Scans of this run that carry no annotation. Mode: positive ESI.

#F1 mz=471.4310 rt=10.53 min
81.0701: 6, 95.0857: 4, 109.1014: 4, 114.0915: 42, 131.1181: 38, 143.1179: 5, 199.1806: 5, 335.3062: 4, 403.3691: 16, 471.4313: 100

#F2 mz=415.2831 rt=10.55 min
81.0702: 12, 83.0857: 10, 95.0857: 16, 107.0854: 9, 109.1015: 12, 119.0855: 13, 121.1012: 9, 133.1014: 9, 159.1171: 9, 415.2854: 100

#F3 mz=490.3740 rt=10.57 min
81.0699: 4, 83.0856: 2, 86.0965: 3, 95.0856: 4, 104.1071: 98, 107.0856: 1, 109.1010: 3, 123.1171: 2, 132.1022: 19, 490.3727: 100

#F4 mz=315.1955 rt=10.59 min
93.0699: 13, 107.0858: 16, 109.1015: 15, 119.0856: 17, 145.1014: 14, 157.1016: 13, 187.1122: 13, 209.1172: 32, 255.1747: 12, 315.1947: 100

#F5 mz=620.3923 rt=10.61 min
86.0966: 10, 104.1071: 1, 125.0000: 5, 184.0736: 100, 620.3954: 11

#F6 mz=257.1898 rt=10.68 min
105.0700: 19, 123.0805: 24, 131.0856: 49, 133.1012: 32, 135.1169: 43, 145.1013: 33, 161.1327: 27, 173.1326: 100, 215.1797: 26, 257.1901: 54

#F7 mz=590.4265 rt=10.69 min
85.1014: 16, 89.0599: 100, 121.0650: 29, 133.0861: 69, 147.0806: 15, 165.0914: 20, 177.1129: 22, 247.2061: 16, 291.2325: 34, 573.4019: 21

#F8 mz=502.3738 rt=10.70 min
85.1013: 21, 89.0599: 100, 121.0650: 51, 133.0861: 70, 165.0914: 43, 177.1124: 20, 247.2059: 22, 291.2319: 40, 359.2073: 50, 485.3484: 34

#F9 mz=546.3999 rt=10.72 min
89.0599: 100, 121.0649: 47, 133.0861: 69, 134.0814: 25, 144.0656: 26, 149.0960: 21, 165.0913: 26, 190.0707: 32, 291.2317: 34, 529.3737: 26

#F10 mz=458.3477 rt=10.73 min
85.1014: 22, 89.0598: 81, 121.0650: 73, 133.0861: 73, 165.0913: 60, 209.1175: 21, 247.2062: 16, 291.2316: 22, 315.1804: 100, 441.3230: 31

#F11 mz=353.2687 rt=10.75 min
95.0856: 100, 107.0857: 47, 109.1014: 67, 121.1013: 79, 135.1169: 41, 137.1327: 50, 161.1327: 48, 317.2475: 76, 335.2584: 58, 353.2670: 99

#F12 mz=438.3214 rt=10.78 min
153.1277: 25, 161.1327: 26, 283.2418: 24, 318.2794: 32, 343.2636: 30, 361.2746: 23, 378.3013: 30, 402.3010: 48, 420.3115: 100, 438.3223: 55

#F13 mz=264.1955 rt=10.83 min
137.0473: 23, 152.0708: 91, 223.2064: 5, 264.1963: 100

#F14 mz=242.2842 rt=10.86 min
85.1014: 14, 88.0757: 1, 242.2844: 100

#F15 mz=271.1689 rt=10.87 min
149.0599: 70, 149.0964: 7, 173.0964: 7, 187.1115: 9, 189.1274: 8, 213.1279: 7, 215.1064: 10, 229.1591: 18, 253.1592: 7, 271.1695: 100

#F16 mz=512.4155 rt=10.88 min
85.1014: 24, 89.0598: 100, 95.0856: 5, 107.0858: 6, 117.0912: 4, 133.0861: 73, 177.1125: 19, 327.2011: 12, 447.3461: 4, 495.3888: 15

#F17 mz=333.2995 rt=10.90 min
85.1014: 54, 89.0599: 100, 91.0546: 2, 99.1170: 3, 107.0704: 7, 107.0855: 3, 109.1014: 2, 133.0861: 20, 135.1174: 2, 151.0968: 59

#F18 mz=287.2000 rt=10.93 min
95.0857: 8, 107.0855: 5, 121.1012: 5, 123.0806: 12, 135.0806: 7, 135.1169: 10, 163.1122: 8, 181.1226: 14, 191.1432: 36, 287.2005: 100

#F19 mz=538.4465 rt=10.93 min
76.0396: 100, 83.0857: 14, 95.0856: 15, 109.1013: 22, 121.1012: 15, 135.1168: 14, 149.1324: 15, 205.1947: 15, 298.2375: 78, 316.2486: 19

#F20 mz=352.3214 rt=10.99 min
81.0701: 66, 83.0857: 15, 95.0856: 74, 109.1013: 46, 121.1016: 16, 123.1168: 27, 137.1327: 15, 317.2838: 18, 335.2945: 100, 352.3238: 20

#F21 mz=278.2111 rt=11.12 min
138.0914: 6, 151.0630: 24, 166.0865: 65, 278.2116: 100

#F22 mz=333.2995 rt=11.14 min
83.0858: 3, 85.1014: 37, 89.0598: 100, 97.1013: 3, 107.0706: 5, 133.0859: 21, 151.0967: 33, 271.8062: 2, 304.0532: 3

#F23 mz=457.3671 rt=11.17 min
81.0702: 92, 93.0700: 60, 95.0857: 65, 105.0700: 78, 107.0857: 100, 109.1013: 94, 119.0858: 68, 121.1014: 60, 133.1013: 78, 159.1173: 69

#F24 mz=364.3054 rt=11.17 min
85.1014: 24, 89.0599: 91, 107.0705: 4, 133.0864: 29, 151.0968: 100, 179.0913: 16, 274.7103: 4, 319.2862: 26, 342.7336: 4, 347.2796: 6

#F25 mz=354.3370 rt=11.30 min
81.0700: 67, 83.0857: 99, 95.0858: 94, 97.1014: 100, 103.0754: 29, 109.1013: 50, 111.1171: 43, 301.2887: 30, 319.2987: 73, 336.3263: 39

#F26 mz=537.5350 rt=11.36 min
281.2949: 28, 282.2790: 100, 299.3055: 23, 310.3092: 1, 537.5359: 8

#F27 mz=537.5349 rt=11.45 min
254.2468: 1, 281.2950: 29, 282.2790: 100, 299.3054: 26, 537.5356: 7

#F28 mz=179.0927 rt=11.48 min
95.0605: 22, 96.0557: 3, 97.0398: 2, 110.0714: 4, 120.0559: 5, 122.0712: 1, 137.0824: 100, 138.0662: 2, 161.0830: 3, 179.0930: 17

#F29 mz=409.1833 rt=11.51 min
86.0966: 1, 89.0421: 2, 116.0530: 80, 123.1339: 1, 128.1436: 2, 161.9172: 1, 172.1157: 100, 204.0881: 25, 356.0310: 1, 376.3116: 1

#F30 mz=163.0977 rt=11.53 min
81.0450: 40, 82.0528: 37, 95.0605: 11, 97.0762: 7, 98.0714: 5, 122.0715: 100, 123.0792: 31, 136.0871: 33, 140.0821: 22, 163.0981: 86

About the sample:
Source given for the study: environmental samples
Mass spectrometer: Q Exactive
Sample: material: seawater dissolved organic matter; latitude and longitude as deposited: 34.85 N, 121.53 W; method: C18 reverse phase, positive ESI, Q Exactive; extract: PPL solid-phase extraction, methanol elution
Study: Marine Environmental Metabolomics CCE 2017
